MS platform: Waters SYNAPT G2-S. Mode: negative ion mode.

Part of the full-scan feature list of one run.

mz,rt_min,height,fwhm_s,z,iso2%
248.971,1.90,8.4e2,6,-,-
227.104,1.92,2.6e3,6,-,-
545.063,1.92,1.3e3,10,-,-
234.006,1.92,1.3e3,14,-,-
321.065,1.92,1.3e3,8,-,-
529.066,1.92,9.7e2,12,-,-
415.089,1.93,5.4e3,4,-,-
284.125,1.93,3.4e3,5,-,-
368.097,1.93,3.3e3,8,-,-
280.086,1.93,2.9e3,5,-,-
639.123,1.93,2.7e3,6,-,-
267.097,1.93,2.6e3,7,-,-
421.046,1.93,2.5e3,5,-,-
285.146,1.93,2.3e3,3,-,-
423.024,1.93,2.2e3,6,-,-
297.057,1.93,1.9e3,9,-,-
377.019,1.93,1.5e3,4,-,-
347.135,1.93,1.4e3,9,-,-
294.101,1.93,1.2e3,5,-,-
296.060,1.93,8.5e2,11,-,-
290.070,1.93,7.0e2,9,-,-
203.997,1.95,5.1e3,5,-,-
162.056,1.95,4.3e3,4,-,-
491.105,1.95,2.1e3,5,-,-
281.081,1.95,1.6e3,4,-,-
309.011,1.97,3.6e3,6,-,-
189.389,1.97,2.3e3,3,-,-
429.050,1.97,1.8e3,6,-,-
284.027,1.99,5.3e3,4,-,-
593.153,1.99,4.8e3,3,-,-
249.007,1.99,3.8e3,6,-,-
215.002,1.99,2.8e3,4,-,-
661.151,1.99,1.2e3,9,-,-
283.130,1.99,1.0e3,8,-,-
403.162,1.99,5.6e2,7,-,-
335.135,2.00,5.0e3,5,-,-
244.976,2.00,4.9e3,6,-,-
300.018,2.00,4.6e3,7,-,-
429.104,2.00,3.5e3,4,-,-
325.076,2.00,3.2e3,5,-,-
186.982,2.00,3.1e3,5,-,-
193.035,2.00,2.6e3,5,-,-
333.119,2.00,2.4e3,5,-,-
419.192,2.00,2.3e3,6,-,-
165.019,2.00,2.2e3,6,-,-
277.003,2.00,2.0e3,6,-,-
276.092,2.00,1.5e3,4,-,-
128.035,2.00,1.3e3,7,-,-
401.107,2.00,8.0e2,12,-,-
337.058,2.00,5.2e2,7,-,-
715.235,2.00,5.1e2,9,-,-
286.038,2.00,5.0e2,11,-,-
387.134,2.02,5.2e3,7,-,-
313.057,2.02,5.1e3,5,-,-
191.019,2.02,4.0e3,6,-,-
361.114,2.02,4.0e3,4,-,-
417.177,2.02,3.6e3,9,1,-
403.197,2.02,2.8e3,5,-,-
197.045,2.02,2.8e3,4,-,-
203.002,2.02,2.8e3,5,-,-
200.986,2.02,2.5e3,5,-,-
413.146,2.02,2.1e3,10,-,-
209.030,2.02,2.0e3,8,-,-
274.987,2.02,1.8e3,5,-,-
162.023,2.02,1.8e3,5,-,-
215.092,2.02,1.5e3,6,-,-
337.152,2.02,1.5e3,5,-,-
161.024,2.02,1.5e3,5,-,-
416.165,2.02,1.2e3,7,-,-
177.056,2.02,6.4e2,6,-,-
213.077,2.02,6.0e2,7,-,-
222.077,2.05,4.6e3,4,-,-
199.007,2.05,3.6e3,4,-,-
252.087,2.05,2.7e3,5,-,-
287.023,2.05,2.3e3,5,-,-
607.134,2.05,2.0e3,5,-,-
431.157,2.05,1.6e3,8,-,-
336.114,2.05,1.5e3,6,-,-
289.039,2.05,1.4e3,11,-,-
219.123,2.05,1.1e3,7,-,-
147.045,2.05,9.9e2,11,-,-
231.088,2.05,7.0e2,7,-,-
190.054,2.07,4.8e3,4,-,-
329.088,2.07,4.1e3,6,-,-
457.183,2.07,3.6e3,7,1,-
307.086,2.07,2.3e3,5,-,-
209.045,2.07,1.5e3,8,-,-
509.168,2.07,1.0e3,5,-,-
149.060,2.08,4.6e3,4,-,-
229.017,2.08,3.9e3,4,-,-
195.066,2.08,3.3e3,5,-,-
365.146,2.08,2.7e3,7,-,-
256.976,2.08,2.5e3,5,-,-
356.098,2.08,2.3e3,4,-,-
290.034,2.08,2.0e3,9,-,-
157.014,2.08,7.6e2,6,-,-
103.003,2.08,7.4e2,8,-,-
623.128,2.10,5.0e3,4,1,-
239.056,2.10,4.8e3,4,-,-
191.035,2.10,4.7e3,4,-,-
269.046,2.10,4.7e3,6,1,-
232.000,2.10,3.9e3,7,-,-
511.056,2.10,3.4e3,8,-,-
253.071,2.10,2.4e3,3,-,-
289.002,2.10,2.1e3,13,-,-
349.003,2.10,1.4e3,4,-,-
172.097,2.10,9.9e2,9,-,-
159.031,2.10,8.8e2,11,-,-
319.050,2.10,7.1e2,11,-,-
244.028,2.12,3.9e3,3,-,-
332.081,2.12,3.9e3,5,-,-
415.089,2.12,3.8e3,5,-,-
259.028,2.12,3.3e3,5,-,-
429.141,2.12,2.9e3,9,-,-
327.072,2.12,2.2e3,10,-,-
232.029,2.12,2.1e3,3,-,-
540.120,2.12,2.1e3,3,-,-
376.144,2.12,1.2e3,6,-,-
214.108,2.12,1.2e3,12,-,-
291.055,2.12,1.2e3,12,-,-
318.065,2.12,1.1e3,3,-,-
189.113,2.12,9.9e2,12,-,-
290.016,2.12,8.5e2,4,-,-
147.031,2.12,8.0e2,12,-,-
401.055,2.12,7.4e2,5,-,-
331.099,2.12,6.5e2,14,-,-
167.035,2.13,4.1e3,5,-,-
463.090,2.13,2.8e3,4,-,-
264.984,2.13,2.4e3,4,-,-
277.002,2.13,2.3e3,4,-,-
137.024,2.13,2.1e3,4,-,-
587.108,2.13,1.4e3,3,-,-
601.090,2.13,1.3e3,4,-,-
192.981,2.13,1.0e3,4,-,-
218.013,2.13,5.7e2,12,-,-
266.994,2.15,5.2e3,4,-,-
315.018,2.15,5.0e3,4,-,-
274.987,2.15,3.2e3,5,-,-
348.130,2.15,3.0e3,5,-,-
633.187,2.15,2.9e3,4,1,-
457.068,2.15,2.1e3,4,-,-
299.022,2.15,2.0e3,6,-,-
311.073,2.15,1.8e3,7,-,-
123.044,2.15,1.7e3,6,-,-
399.138,2.15,8.5e2,5,-,-
405.214,2.17,5.3e3,4,-,-
220.062,2.17,4.8e3,3,-,-
359.098,2.17,4.1e3,3,-,-
241.119,2.17,3.8e3,5,-,-
176.017,2.17,3.7e3,4,-,-
137.060,2.17,3.1e3,5,-,-
317.034,2.17,2.6e3,8,-,-
255.088,2.17,2.1e3,4,-,-
271.082,2.17,1.7e3,5,-,-
334.097,2.17,1.1e3,5,-,-
259.118,2.17,9.0e2,17,-,-
128.034,2.17,6.2e2,8,-,-
181.050,2.19,5.4e3,7,-,-
375.131,2.19,4.8e3,5,-,-
457.182,2.19,3.7e3,4,-,-
425.013,2.19,3.0e3,5,-,-
178.087,2.19,2.7e3,3,-,-
467.124,2.19,2.1e3,3,-,-
628.173,2.19,2.1e3,5,-,-
357.120,2.19,1.7e3,5,-,-
445.079,2.19,1.6e3,11,-,-
602.182,2.19,1.2e3,5,-,-
687.146,2.19,1.1e3,5,-,-
598.125,2.19,1.0e3,6,-,-
339.055,2.19,5.8e2,5,-,-
362.129,2.19,4.7e2,7,-,-
279.000,2.20,4.6e3,6,-,-
462.968,2.20,4.2e3,5,-,-
339.113,2.20,3.4e3,5,-,-
230.103,2.20,3.0e3,6,-,-
385.115,2.20,2.6e3,8,-,-
612.105,2.20,2.2e3,5,-,-
212.373,2.20,7.7e2,5,-,-
284.026,2.20,6.3e2,25,-,-
307.086,2.23,4.9e3,4,-,-
521.108,2.23,3.7e3,6,-,-
270.007,2.23,3.7e3,5,-,-
435.141,2.23,3.1e3,7,-,-
387.130,2.23,2.3e3,6,-,-
188.093,2.23,1.9e3,5,-,-
336.112,2.23,1.7e3,6,-,-
344.147,2.23,1.6e3,5,-,-
287.057,2.23,1.2e3,5,-,-
662.120,2.23,1.1e3,6,-,-
345.118,2.23,1.0e3,16,-,-
371.098,2.23,9.4e2,6,-,-
304.086,2.23,8.7e2,13,-,-
407.982,2.23,8.5e2,5,-,-
243.124,2.23,5.6e2,10,-,-
609.148,2.25,2.9e3,8,-,-
563.143,2.25,1.6e3,7,-,-
279.102,2.25,1.1e3,7,-,-
267.134,2.25,9.9e2,5,-,-
327.109,2.27,5.0e3,4,-,-
513.072,2.27,3.4e3,4,-,-
377.146,2.27,2.2e3,9,-,-
543.046,2.27,1.8e3,10,-,-
350.128,2.27,1.6e3,6,-,-
190.051,2.27,1.5e3,3,-,-
230.012,2.27,1.4e3,4,-,-
289.002,2.27,1.3e3,10,-,-
150.056,2.27,8.6e2,7,-,-
306.138,2.27,8.6e2,7,-,-
157.014,2.27,8.4e2,4,-,-
392.141,2.27,7.4e2,13,-,-
406.155,2.27,5.0e2,7,-,-
239.057,2.28,3.0e3,4,-,-
500.135,2.28,2.9e3,3,-,-
335.134,2.28,2.8e3,5,-,-
413.092,2.28,2.8e3,4,-,-
297.062,2.28,1.9e3,9,-,-
348.110,2.28,1.8e3,6,-,-
261.125,2.28,1.7e3,4,-,-
191.019,2.28,1.7e3,10,-,-
343.102,2.28,1.7e3,5,-,-
223.063,2.28,1.6e3,4,-,-
369.029,2.28,1.4e3,5,-,-
124.040,2.28,1.3e3,7,-,-
445.208,2.28,1.2e3,5,-,-
433.172,2.28,1.1e3,8,-,-
394.116,2.28,1.0e3,5,-,-
348.139,2.28,9.7e2,14,-,-
429.213,2.28,9.6e2,6,-,-
653.213,2.28,6.2e2,4,-,-
371.135,2.30,5.0e3,4,-,-
211.061,2.30,4.8e3,4,-,-
345.156,2.30,1.7e3,5,-,-
529.066,2.30,1.7e3,4,-,-
271.061,2.30,1.3e3,10,-,-
103.003,2.30,1.0e3,7,-,-
228.124,2.30,9.7e2,13,-,-
568.115,2.30,8.0e2,15,-,-
420.179,2.30,7.1e2,8,-,-
301.130,2.30,5.7e2,6,-,-
129.019,2.30,5.2e2,4,-,-
423.145,2.32,5.3e3,3,-,-
167.035,2.32,4.6e3,7,-,-
318.102,2.32,4.3e3,5,-,-
207.066,2.32,4.1e3,4,-,-
248.096,2.32,3.5e3,3,-,-
378.160,2.32,3.5e3,6,1,-
549.033,2.32,3.2e3,4,-,-
639.231,2.32,2.2e3,4,-,-
321.154,2.32,2.1e3,9,-,-
351.019,2.32,2.1e3,6,-,-
163.076,2.32,1.6e3,3,-,-
209.082,2.32,1.2e3,6,-,-
273.092,2.33,5.4e3,4,-,-
427.072,2.33,4.7e3,4,1,-
417.177,2.33,4.6e3,12,1,-
355.139,2.33,2.9e3,5,-,-
461.074,2.33,2.9e3,5,-,-
329.088,2.33,1.4e3,6,-,-
344.183,2.33,1.2e3,7,-,-
449.110,2.35,4.8e3,4,1,-
405.214,2.35,4.4e3,8,1,-
330.066,2.35,3.7e3,5,-,-
153.019,2.35,2.8e3,6,-,-
181.014,2.35,2.4e3,3,-,-
376.145,2.35,2.0e3,11,-,-
397.116,2.35,1.7e3,3,-,-
369.118,2.35,1.4e3,7,-,-
281.101,2.35,9.7e2,9,-,-
375.167,2.35,9.6e2,6,-,-
547.079,2.35,9.4e2,3,-,-
521.131,2.35,8.0e2,6,-,-
276.027,2.35,8.0e2,7,-,-
304.123,2.35,7.6e2,12,-,-
300.137,2.35,7.1e2,5,-,-
425.058,2.35,5.9e2,6,-,-
261.044,2.37,5.0e3,4,-,-
595.089,2.37,4.0e3,4,-,-
290.107,2.37,2.7e3,6,-,-
147.045,2.37,2.6e3,5,-,-
609.147,2.37,2.3e3,6,-,-
167.071,2.37,2.0e3,5,-,-
615.070,2.37,1.6e3,4,-,-
227.129,2.37,1.5e3,11,-,-
383.139,2.37,1.1e3,8,-,-
329.123,2.37,1.1e3,4,-,-
237.063,2.37,1.0e3,7,-,-
365.182,2.37,9.0e2,5,-,-
317.034,2.37,8.7e2,8,-,-
285.041,2.37,4.1e2,5,-,-
216.124,2.39,3.7e3,4,-,-
352.144,2.39,3.2e3,4,-,-
399.040,2.39,2.9e3,5,-,-
239.071,2.39,2.3e3,6,-,-
419.192,2.39,2.0e3,7,-,-
331.140,2.39,1.8e3,5,-,-
370.118,2.39,1.0e3,5,-,-
495.974,2.39,9.4e2,9,-,-
367.106,2.39,8.8e2,12,-,-
468.037,2.39,8.5e2,8,-,-
625.143,2.41,5.4e3,4,1,-
595.133,2.41,2.8e3,5,-,-
480.005,2.41,2.8e3,9,1,-
306.102,2.41,2.1e3,19,-,-
285.135,2.41,9.9e2,10,-,-
378.033,2.41,9.4e2,5,-,-
351.129,2.41,9.1e2,9,-,-
347.926,2.41,8.6e2,9,-,-
204.069,2.41,7.8e2,9,-,-
374.129,2.41,7.1e2,25,-,-
462.970,2.41,6.8e2,8,-,-
282.969,2.41,6.5e2,10,-,-
585.128,2.41,3.7e2,8,-,-
367.013,2.43,3.9e3,8,-,-
446.995,2.43,3.1e3,9,1,-
424.165,2.43,2.9e3,5,-,-
258.134,2.43,2.3e3,3,-,-
287.056,2.43,2.1e3,8,1,-
275.113,2.43,1.9e3,5,-,-
598.125,2.43,1.0e3,8,1,-
259.062,2.43,1.0e3,4,-,-
245.140,2.43,9.1e2,9,-,-
511.057,2.43,9.0e2,7,-,-
513.017,2.43,6.4e2,8,-,-
391.162,2.43,6.4e2,7,-,-
261.135,2.43,6.0e2,9,-,-
309.100,2.43,4.6e2,10,-,-
353.127,2.43,4.1e2,5,-,-
347.135,2.45,4.9e3,14,-,-
257.013,2.45,3.8e3,5,-,-
467.034,2.45,3.4e3,3,-,-
321.156,2.45,2.5e3,4,-,-
203.129,2.45,2.3e3,4,-,-
565.122,2.45,2.3e3,4,-,-
463.089,2.45,1.7e3,4,1,-
359.135,2.45,1.3e3,8,-,-
361.115,2.45,1.2e3,7,-,-
380.930,2.45,7.6e2,11,-,-
262.012,2.45,6.8e2,16,-,-
313.165,2.45,6.0e2,9,-,-
291.000,2.45,5.0e2,8,-,-
281.015,2.45,3.9e2,8,-,-
331.952,2.47,3.6e3,10,1,11
171.103,2.47,2.7e3,6,-,-
212.093,2.47,2.6e3,4,-,-
177.055,2.47,2.3e3,5,-,-
364.962,2.47,1.9e3,12,-,-
323.027,2.47,1.5e3,7,-,-
276.091,2.47,1.4e3,4,-,-
333.156,2.47,1.2e3,5,-,-
372.147,2.47,7.3e2,4,-,-
369.083,2.47,6.5e2,8,-,-
316.997,2.47,6.5e2,4,-,-
229.109,2.47,6.2e2,4,-,-
346.132,2.47,4.8e2,16,-,-
277.021,2.47,4.3e2,8,-,-
192.981,2.47,3.9e2,5,-,-
263.004,2.47,3.3e2,9,-,-
139.040,2.48,4.9e3,3,-,-
537.200,2.48,2.6e3,4,-,-
523.147,2.48,2.2e3,3,-,-
513.109,2.48,2.0e3,4,1,-
389.146,2.48,1.5e3,4,-,-
137.024,2.48,1.2e3,9,-,-
223.062,2.48,9.6e2,8,-,-
211.098,2.48,9.2e2,8,-,-
242.104,2.48,9.0e2,3,-,-
154.015,2.48,9.0e2,10,-,-
217.108,2.50,4.6e3,6,-,-
336.073,2.50,3.9e3,5,-,-
625.142,2.50,3.4e3,5,-,-
308.118,2.50,2.2e3,8,1,-
170.082,2.50,2.1e3,7,-,-
157.087,2.50,2.0e3,4,-,-
243.124,2.50,1.9e3,7,-,-
228.124,2.50,1.6e3,8,-,-
723.107,2.50,1.3e3,8,-,-
429.214,2.50,1.3e3,7,-,-
419.027,2.50,1.3e3,3,-,-
519.152,2.50,5.7e2,12,-,-
499.092,2.50,5.7e2,7,-,-
193.035,2.52,5.5e3,6,-,-
405.214,2.52,5.1e3,4,-,-
222.077,2.52,4.5e3,4,-,-
644.110,2.52,4.5e3,3,-,-
456.158,2.52,3.4e3,4,-,-
371.098,2.52,2.4e3,4,-,-
240.125,2.52,2.4e3,4,-,-
354.159,2.52,2.2e3,3,-,-
769.184,2.52,1.7e3,5,-,-
567.024,2.52,1.4e3,4,-,-
833.288,2.52,7.1e2,4,-,-
179.035,2.52,6.7e2,34,-,-
691.122,2.52,6.7e2,5,-,-
290.043,2.52,4.5e2,8,-,-
229.018,2.52,4.5e2,27,-,-
627.145,2.52,3.7e2,8,-,-
239.092,2.53,5.0e3,4,-,-
131.071,2.53,4.1e3,3,-,-
229.145,2.53,2.0e3,3,-,-
260.060,2.53,1.9e3,4,-,-
